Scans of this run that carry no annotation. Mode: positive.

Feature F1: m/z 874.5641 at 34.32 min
524.5247(62); 590.4222(73); 689.6349(1000); 690.6648(67); 787.5552(379); 789.4777(468); 816.7574(110); 824.6500(75); 842.6913(83); 856.6901(337)

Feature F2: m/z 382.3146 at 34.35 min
103.0433(1000); 175.1628(573); 319.2873(30); 322.1277(53); 325.2370(49); 326.1668(25); 337.2472(267); 347.3035(90); 364.2422(393); 365.3588(79)

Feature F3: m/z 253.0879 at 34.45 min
177.0459(80); 193.0821(229); 195.0339(724); 197.1786(83); 207.2148(137); 211.0297(1000); 217.2283(321); 225.2830(74); 235.1517(977); 236.1234(99)

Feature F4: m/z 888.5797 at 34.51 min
455.3908(132); 703.6936(1000); 800.4622(450); 801.5845(414); 814.5507(202); 825.5555(111); 828.7219(120); 852.6202(176); 857.6405(137); 870.4618(289)

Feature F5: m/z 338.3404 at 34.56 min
163.1879(58); 240.2297(107); 265.3046(66); 278.1168(100); 279.1120(51); 293.1740(203); 302.2627(71); 303.3756(437); 320.2068(274); 321.3134(1000)

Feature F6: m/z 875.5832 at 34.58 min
691.6204(901); 756.7434(258); 789.4971(1000); 791.4935(335); 826.6096(218); 831.6650(268); 840.7467(260); 844.7516(224); 858.5181(842); 859.9547(271)

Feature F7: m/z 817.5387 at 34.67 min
176.9913(50); 184.0723(1000); 185.0760(102); 195.0018(162); 313.2723(135); 415.2202(84); 425.2635(44); 433.2306(278); 487.2192(151); 505.2299(369)

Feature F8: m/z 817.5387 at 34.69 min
184.0207(165); 433.2294(323); 487.2550(138); 505.2453(598); 576.3207(173); 631.8221(161); 632.6127(722); 645.5864(242); 799.5928(1000); 800.6622(163)

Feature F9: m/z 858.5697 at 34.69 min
110.0212(25); 120.9656(151); 121.1004(28); 184.0724(342); 207.9969(1000); 341.3029(38); 487.2129(70); 651.5305(215); 673.5129(414); 771.4835(456)

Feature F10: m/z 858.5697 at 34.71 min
207.9714(81); 651.6360(93); 673.5195(1000); 674.4213(29); 760.7043(39); 771.6057(631); 772.5131(29); 808.8136(32); 822.4934(24); 840.5869(148)

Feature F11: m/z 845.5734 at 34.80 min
217.1404(97); 219.1604(352); 346.1829(202); 564.4010(1000); 576.3285(96); 632.3726(616); 660.7592(181); 688.5531(106); 782.7372(62); 827.5858(121)

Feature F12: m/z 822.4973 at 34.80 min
164.0061(70); 184.0725(143); 219.1735(137); 325.1510(65); 368.1568(255); 386.1676(167); 586.3228(350); 604.3331(150); 766.4369(68); 822.5002(1000)

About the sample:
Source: Mus musculus
Mass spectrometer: LTQ Orbitrap Velos
Study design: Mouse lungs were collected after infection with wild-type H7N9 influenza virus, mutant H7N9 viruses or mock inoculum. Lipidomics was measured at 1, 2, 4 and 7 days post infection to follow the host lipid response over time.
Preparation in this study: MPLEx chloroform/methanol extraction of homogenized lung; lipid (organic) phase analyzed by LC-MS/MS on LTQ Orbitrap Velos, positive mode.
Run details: method: lipidomics LC-MS/MS positive mode, LTQ Orbitrap Velos; material: lung; time: 4 days
Project: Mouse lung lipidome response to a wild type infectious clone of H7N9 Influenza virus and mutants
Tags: omics, lipidomics, H7N9
